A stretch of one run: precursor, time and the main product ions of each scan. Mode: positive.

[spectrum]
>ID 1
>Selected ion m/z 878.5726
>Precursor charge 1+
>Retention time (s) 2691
m/z	Rel. Int.
98.986	4
127.970	4
146.027	5
184.073	37
221.198	5
295.702	5
317.086	5
336.857	5
349.856	5
360.846	5
411.287	6
463.222	9
509.199	12
564.426	5
571.075	4
620.185	5
791.458	100
792.323	6

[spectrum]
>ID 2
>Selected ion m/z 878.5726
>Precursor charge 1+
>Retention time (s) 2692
m/z	Rel. Int.
287.057	5
461.332	3
520.703	3
575.425	4
591.767	3
596.221	16
693.782	6
695.717	4
706.534	8
711.669	6
725.871	4
737.788	3
745.113	3
775.716	6
785.687	3
791.642	100
792.790	12
804.907	3
815.572	4
819.805	11
820.798	20
835.631	3
836.714	4
842.757	8
843.839	6
851.729	4
860.764	32
861.750	4

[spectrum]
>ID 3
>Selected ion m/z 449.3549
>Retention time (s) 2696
m/z	Rel. Int.
83.105	4
84.021	2
85.048	40
86.111	25
99.019	34
100.074	16
141.013	100
142.067	80
143.147	20
149.063	5
150.005	5
151.057	3
167.038	3
289.134	47
290.139	67
291.129	71
307.151	16
308.168	72
309.278	79
383.384	3
389.408	3
391.393	3
419.103	2
431.256	12
440.733	3
449.351	3

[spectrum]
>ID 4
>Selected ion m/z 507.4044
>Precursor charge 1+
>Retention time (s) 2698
m/z	Rel. Int.
165.029	14
205.082	10
217.073	7
225.083	16
227.146	10
241.023	43
243.171	78
259.079	11
266.997	7
269.310	7
271.090	13
283.254	11
289.321	8
291.223	8
395.390	13
413.403	49
414.446	22
415.481	10
447.671	12
448.456	13
449.414	6
475.484	9
477.181	7
477.839	10
479.709	16
489.468	100
490.381	16
498.575	15

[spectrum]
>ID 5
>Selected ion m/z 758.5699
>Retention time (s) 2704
m/z	Rel. Int.
184.037	100
264.247	2
459.341	3
460.468	2
487.512	2
488.517	2
496.535	3
502.540	7
518.473	5
520.451	75
522.576	9
535.660	6
573.640	3
617.664	81
639.589	11
658.743	4
698.551	14
699.632	51
700.732	6
740.178	4
740.835	26
741.752	2

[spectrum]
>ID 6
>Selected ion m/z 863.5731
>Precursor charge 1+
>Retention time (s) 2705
m/z	Rel. Int.
392.388	10
444.205	17
468.525	12
545.533	10
547.355	11
600.721	31
601.604	10
603.778	21
630.019	14
666.625	15
677.542	32
678.643	100
680.573	15
696.779	10
711.535	10
722.625	45
754.952	13
763.806	15
765.580	14
774.773	10
776.783	20
803.536	38
804.719	43
806.732	15
820.987	13
827.910	16
845.754	36
846.646	22

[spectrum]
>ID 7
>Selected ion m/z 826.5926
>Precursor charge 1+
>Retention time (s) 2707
m/z	Rel. Int.
183.954	69
540.397	4
558.391	10
568.410	2
580.862	2
601.734	4
641.771	7
643.762	7
646.663	3
675.632	3
686.656	6
697.676	3
699.326	2
726.561	6
739.713	8
740.699	2
766.773	4
767.727	28
790.726	2
794.773	5
808.777	100
809.776	4
817.936	2

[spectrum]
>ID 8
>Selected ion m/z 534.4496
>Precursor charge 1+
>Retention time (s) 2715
m/z	Rel. Int.
121.001	4
191.193	5
199.247	4
239.181	3
262.250	4
295.093	3
323.263	3
324.023	8
341.352	3
383.390	7
385.385	3
414.472	3
428.513	6
447.433	11
461.544	6
471.450	3
474.518	5
475.360	4
476.767	3
478.704	4
496.320	5
498.451	11
499.462	10
502.650	3
516.588	100
517.484	17
518.342	5
525.438	8

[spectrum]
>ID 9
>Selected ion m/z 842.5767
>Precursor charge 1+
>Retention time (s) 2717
m/z	Rel. Int.
184.100	27
392.657	5
504.468	10
506.474	9
518.742	8
549.458	6
572.395	4
586.478	7
622.597	16
625.703	10
636.703	6
657.796	12
662.627	26
671.082	5
701.717	9
702.638	12
725.082	4
740.865	4
742.798	4
755.624	10
783.441	27
806.798	12
808.012	4
808.732	4
810.789	8
823.917	3
824.782	100
825.646	5

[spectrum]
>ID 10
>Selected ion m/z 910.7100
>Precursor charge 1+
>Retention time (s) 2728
m/z	Rel. Int.
283.104	8
550.507	7
583.611	5
625.615	5
626.535	10
628.565	20
648.817	26
649.765	34
650.737	81
651.702	14
668.850	8
692.507	5
725.667	100
746.466	16
753.839	5
769.622	6
770.973	6
791.758	12
811.817	6
824.695	6
825.666	9
829.780	6
848.765	7
850.744	25
851.743	21
852.899	7
866.827	10
892.903	29

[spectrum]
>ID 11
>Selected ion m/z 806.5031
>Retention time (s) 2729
m/z	Rel. Int.
125.000	2
152.007	12
184.073	48
185.077	1
207.998	4
219.174	9
241.156	9
370.173	35
588.340	21
621.482	1
623.502	2
665.511	3
806.507	100

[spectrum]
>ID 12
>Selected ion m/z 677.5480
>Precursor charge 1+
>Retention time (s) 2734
m/z	Rel. Int.
125.000	3
184.073	100
185.077	30
186.077	14

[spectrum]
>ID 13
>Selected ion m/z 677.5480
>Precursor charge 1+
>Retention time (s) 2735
m/z	Rel. Int.
183.986	100
184.999	33
185.992	13
659.656	15

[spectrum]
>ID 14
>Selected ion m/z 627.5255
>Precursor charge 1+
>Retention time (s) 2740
m/z	Rel. Int.
171.128	4
173.092	2
175.129	3
199.042	3
204.162	3
263.243	4
268.252	5
269.314	7
270.225	5
271.267	3
277.239	2
281.118	3
289.340	3
291.238	5
313.261	4
339.373	31
340.344	54
341.308	100
342.318	64
343.344	34
344.287	3
345.314	7
361.369	3
535.513	3
552.634	3
567.477	3
569.383	2
609.605	9

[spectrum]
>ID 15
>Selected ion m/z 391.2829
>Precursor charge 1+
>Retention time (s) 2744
m/z	Rel. Int.
71.044	12
113.031	24
148.933	100
167.036	23
261.117	10
279.117	89
373.267	3

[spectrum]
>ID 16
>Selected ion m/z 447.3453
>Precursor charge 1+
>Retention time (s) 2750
m/z	Rel. Int.
85.084	27
99.040	22
141.049	85
148.941	7
289.089	100
307.192	31

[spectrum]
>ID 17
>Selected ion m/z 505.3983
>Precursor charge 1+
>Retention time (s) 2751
m/z	Rel. Int.
123.096	31
133.077	16
151.079	40
167.181	50
191.189	29
213.214	21
241.081	33
293.687	29
297.213	38
345.283	7
351.271	54
355.362	33
399.370	37
431.521	28
453.410	26
454.440	45
459.725	14
460.666	69
470.381	16
473.528	38
477.402	20
486.922	61
488.808	87
489.433	14
497.026	100

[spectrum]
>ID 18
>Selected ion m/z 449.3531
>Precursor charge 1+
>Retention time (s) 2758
m/z	Rel. Int.
85.054	35
86.061	19
99.033	27
100.030	15
101.089	3
141.037	97
142.046	77
143.111	20
148.991	5
150.015	5
151.003	2
289.073	47
290.140	100
291.128	95
307.175	6
308.200	24
309.266	32
430.519	2
431.498	12

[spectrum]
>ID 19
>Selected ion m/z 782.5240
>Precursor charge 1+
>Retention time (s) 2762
m/z	Rel. Int.
183.993	9
341.374	3
559.520	16
641.617	100
682.532	3
723.664	4
764.640	14

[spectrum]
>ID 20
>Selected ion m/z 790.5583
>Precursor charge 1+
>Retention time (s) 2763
m/z	Rel. Int.
184.026	23
341.326	7
365.386	2
399.422	2
401.493	2
481.413	3
496.483	3
605.664	64
649.625	100
692.754	2
731.653	8
746.857	3
747.724	5
772.660	19
773.786	4

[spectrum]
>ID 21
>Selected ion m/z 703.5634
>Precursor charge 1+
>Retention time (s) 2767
m/z	Rel. Int.
184.036	100
185.037	25
186.041	9
684.703	6
685.730	13

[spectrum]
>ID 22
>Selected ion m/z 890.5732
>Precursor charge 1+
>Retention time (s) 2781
m/z	Rel. Int.
535.803	19
576.507	21
589.475	25
604.408	16
609.841	17
627.714	23
630.373	44
647.690	23
705.525	43
707.763	18
728.794	19
739.185	47
747.631	67
748.448	33
749.739	23
808.112	22
813.859	19
828.712	29
830.550	80
831.614	100
832.763	17
834.675	31
845.639	37
847.751	24
855.799	38
872.749	68
873.647	57
882.131	29

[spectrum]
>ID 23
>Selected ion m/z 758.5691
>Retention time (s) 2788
m/z	Rel. Int.
184.006	100
339.417	3
520.466	5
617.705	32
699.712	5
740.672	10
741.664	3

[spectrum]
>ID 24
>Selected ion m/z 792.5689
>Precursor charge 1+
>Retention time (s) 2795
m/z	Rel. Int.
91.054	3
93.069	5
95.085	2
105.070	3
107.085	3
117.070	3
119.086	3
125.000	2
131.085	4
133.101	4
145.101	4
184.073	100
185.077	3
264.268	6
310.274	22
385.273	37
651.532	3

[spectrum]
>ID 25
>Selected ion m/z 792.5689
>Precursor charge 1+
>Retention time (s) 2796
m/z	Rel. Int.
184.082	5
310.319	17
385.325	100
408.329	16
607.691	3
651.656	15
774.705	17

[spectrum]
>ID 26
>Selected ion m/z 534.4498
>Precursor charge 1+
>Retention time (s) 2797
m/z	Rel. Int.
151.097	5
282.205	7
284.024	8
298.332	6
311.314	9
336.360	5
338.233	6
351.403	5
357.354	4
401.441	10
416.454	4
418.804	6
421.342	8
429.442	6
439.341	8
444.285	9
460.283	4
462.491	6
475.377	6
476.399	28
477.554	5
489.319	5
498.651	7
499.392	15
502.433	13
516.516	100
517.610	41
525.534	14

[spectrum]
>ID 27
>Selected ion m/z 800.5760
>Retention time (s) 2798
m/z	Rel. Int.
184.022	100
218.053	3
439.537	3
496.481	16
504.534	3
520.474	3
580.573	2
601.659	5
602.560	3
617.728	7
650.639	2
659.775	11
681.814	2
739.706	2
740.697	4
741.652	18
764.630	4
782.627	50
783.612	5

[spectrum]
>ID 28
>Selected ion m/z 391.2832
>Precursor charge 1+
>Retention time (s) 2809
m/z	Rel. Int.
113.051	23
148.959	100
166.939	25
195.113	4
223.238	2
251.127	3
261.100	11
265.198	4
279.139	92
293.303	3
307.319	3
321.317	2
362.322	5
373.331	8

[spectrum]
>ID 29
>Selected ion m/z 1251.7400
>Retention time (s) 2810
m/z	Rel. Int.
884.852	32
885.834	100
886.834	39
1046.976	13
1047.899	71
1048.887	34

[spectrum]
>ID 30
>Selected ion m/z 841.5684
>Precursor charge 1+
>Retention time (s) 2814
m/z	Rel. Int.
184.216	16
233.181	8
280.306	8
429.432	6
502.243	6
503.456	8
541.349	8
570.484	12
571.476	7
587.278	10
623.769	8
655.625	12
656.742	78
674.679	12
687.337	11
701.556	13
741.707	10
750.504	11
754.528	18
766.732	10
767.746	31
769.645	8
781.732	19
782.578	38
783.721	21
809.669	18
823.683	100
824.393	8

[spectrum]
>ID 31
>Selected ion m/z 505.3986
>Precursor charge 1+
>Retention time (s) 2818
m/z	Rel. Int.
155.130	27
175.157	36
212.941	31
222.175	26
223.246	42
229.283	16
243.224	62
277.233	32
294.302	21
318.218	13
325.673	24
339.248	11
349.296	16
363.450	37
374.378	20
389.477	31
417.279	54
435.294	9
441.501	16
442.362	18
445.350	72
447.465	18
470.521	49
474.182	20
477.470	16
497.683	100

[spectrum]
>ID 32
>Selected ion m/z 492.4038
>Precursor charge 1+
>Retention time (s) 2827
m/z	Rel. Int.
125.000	33
135.116	13
149.023	21
167.073	11
184.073	42
248.791	12
252.233	24
252.267	18
264.268	74
270.242	32
274.856	11
288.335	13
348.161	10
474.467	100
482.126	13

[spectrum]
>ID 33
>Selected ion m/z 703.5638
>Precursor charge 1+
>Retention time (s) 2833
m/z	Rel. Int.
184.002	100
185.001	29
185.970	10
684.792	4
685.678	12

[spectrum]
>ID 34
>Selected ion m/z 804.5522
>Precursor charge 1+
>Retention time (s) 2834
m/z	Rel. Int.
184.030	100
184.930	2
361.346	8
387.365	2
418.402	3
444.378	24
518.485	2
538.494	3
609.732	3
619.676	12
663.628	6
745.614	7
761.566	2
785.927	4
786.740	49

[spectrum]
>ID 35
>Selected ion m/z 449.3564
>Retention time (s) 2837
m/z	Rel. Int.
115.888	5
149.023	64
150.026	45
151.028	16
203.980	4
248.215	6
324.686	5
337.865	4
360.124	5
449.358	100

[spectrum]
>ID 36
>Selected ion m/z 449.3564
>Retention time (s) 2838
m/z	Rel. Int.
83.101	2
85.110	33
99.016	16
100.105	9
141.032	77
142.070	70
143.111	16
148.983	9
149.976	11
151.019	4
288.096	5
289.140	38
290.148	95
291.225	100
307.178	6
308.305	14
309.268	25
361.350	2
389.401	4
403.471	2
430.338	3
431.461	21
432.468	2

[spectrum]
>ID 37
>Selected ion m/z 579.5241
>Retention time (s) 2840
m/z	Rel. Int.
121.071	5
123.007	6
124.092	4
134.992	10
136.073	8
137.003	9
138.028	4
149.031	7
151.067	9
152.094	4
163.084	5
165.098	10
166.164	5
221.148	6
239.153	55
240.175	42
241.203	5
247.210	20
248.231	20
265.218	100
266.203	98
267.241	12
321.298	20
322.290	33
323.361	7
504.560	21
505.584	7
561.622	6

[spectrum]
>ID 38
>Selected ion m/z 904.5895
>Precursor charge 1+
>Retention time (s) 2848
m/z	Rel. Int.
286.981	5
316.387	3
486.491	3
495.451	2
544.256	2
583.645	13
591.381	4
592.372	3
602.355	2
622.357	3
625.571	5
632.654	2
648.446	3
662.639	4
742.661	7
763.698	3
789.151	3
818.414	2
819.631	2
844.662	5
846.069	12
846.681	100
872.633	4
885.756	3
886.694	17
887.698	6

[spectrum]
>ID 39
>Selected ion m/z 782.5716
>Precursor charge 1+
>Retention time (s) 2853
m/z	Rel. Int.
184.008	43
264.124	3
341.347	3
480.473	8
519.499	8
542.526	4
599.660	2
623.694	2
641.612	100
642.455	4
722.901	3
723.660	11
724.641	6
739.728	2
764.664	78

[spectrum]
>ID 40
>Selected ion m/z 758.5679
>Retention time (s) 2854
m/z	Rel. Int.
184.021	100
520.531	2
617.657	35
699.727	4
740.723	12

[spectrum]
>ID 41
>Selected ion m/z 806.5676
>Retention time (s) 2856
m/z	Rel. Int.
184.009	100
184.987	18
185.954	3
533.607	4
607.612	19
621.628	3
625.745	2
665.728	9
705.579	4
746.619	3
747.608	5
788.660	16

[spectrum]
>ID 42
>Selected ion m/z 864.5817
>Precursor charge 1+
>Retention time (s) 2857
m/z	Rel. Int.
184.130	6
258.101	57
262.301	8
391.431	6
544.618	7
549.880	10
550.618	7
562.712	9
568.564	54
607.688	100
678.616	7
679.828	78
722.605	7
723.904	9
759.042	7
763.810	8
766.607	9
767.797	9
776.773	10
804.380	8
805.646	29
806.771	29
820.743	10
828.825	18
832.788	13
846.844	48
847.723	15
856.617	7

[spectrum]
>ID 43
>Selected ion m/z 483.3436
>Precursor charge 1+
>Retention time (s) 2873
m/z	Rel. Int.
159.116	5
163.189	4
175.153	8
191.194	5
203.246	5
217.174	13
245.262	5
269.336	4
287.351	5
301.370	5
329.387	13
331.366	5
343.370	9
355.421	19
359.346	7
373.457	8
385.436	5
387.385	4
399.450	6
401.491	8
409.377	4
413.449	5
423.453	6
425.422	6
464.692	6
465.549	100
466.507	14
475.093	5

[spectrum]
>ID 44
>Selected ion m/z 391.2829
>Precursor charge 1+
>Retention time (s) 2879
m/z	Rel. Int.
71.039	9
113.038	24
148.942	100
166.974	23
261.075	11
279.137	83
362.423	3
373.265	2

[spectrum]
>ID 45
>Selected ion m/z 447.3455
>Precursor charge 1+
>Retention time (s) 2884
m/z	Rel. Int.
85.060	22
99.039	19
141.065	73
148.978	14
287.349	2
289.139	100
307.219	30
429.482	3

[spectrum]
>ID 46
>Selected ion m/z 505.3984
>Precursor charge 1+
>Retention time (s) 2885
m/z	Rel. Int.
149.159	7
175.073	5
186.103	4
223.214	6
293.122	5
298.205	5
352.203	11
353.934	6
362.347	7
377.439	6
387.280	5
393.283	6
405.366	7
406.356	5
407.468	4
411.372	9
429.364	8
441.541	5
444.653	10
447.474	11
451.456	6
459.537	5
469.668	16
486.872	11
487.565	100
488.692	35
496.166	7
497.018	5

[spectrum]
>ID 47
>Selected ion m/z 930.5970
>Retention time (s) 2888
m/z	Rel. Int.
286.863	2
469.455	28
470.338	58
483.410	49
484.483	58
541.406	2
545.412	3
558.362	2
609.612	22
610.834	2
627.686	4
651.743	10
652.756	3
653.760	3
674.518	3
731.602	6
748.831	6
758.865	3
768.663	4
829.368	7
830.699	3
870.921	8
872.631	100
894.835	2
899.077	9
911.776	4
912.810	16
920.802	3

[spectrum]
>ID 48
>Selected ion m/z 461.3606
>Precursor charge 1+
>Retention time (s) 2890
m/z	Rel. Int.
85.088	39
97.050	2
99.063	52
113.091	6
141.082	91
149.000	10
155.091	58
167.048	5
289.130	100
303.126	75
307.218	52
321.239	39

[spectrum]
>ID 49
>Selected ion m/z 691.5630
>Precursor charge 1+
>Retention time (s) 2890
m/z	Rel. Int.
125.000	3
184.073	100
185.077	29
186.078	13

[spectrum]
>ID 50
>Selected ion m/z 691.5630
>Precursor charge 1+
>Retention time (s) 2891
m/z	Rel. Int.
184.047	100
185.001	30
186.015	11
672.708	5
673.718	12

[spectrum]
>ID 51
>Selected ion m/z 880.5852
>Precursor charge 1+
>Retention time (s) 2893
m/z	Rel. Int.
184.081	100
184.955	19
185.987	5
520.474	3
551.401	6
570.569	5
577.706	7
601.770	4
607.663	3
625.705	4
679.859	2
695.620	6
697.668	2
739.690	2
793.734	3
801.940	4
808.864	2
820.868	7
822.143	5
822.847	17
836.873	2
851.819	2
862.870	21
863.791	2

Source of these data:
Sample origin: Papio anubis
Mass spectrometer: LTQ Orbitrap Velos (Thermo Scientific)
Material: fetal cardiac tissue
Data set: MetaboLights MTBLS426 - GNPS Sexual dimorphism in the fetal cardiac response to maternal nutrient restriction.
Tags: Papio anubis
Repository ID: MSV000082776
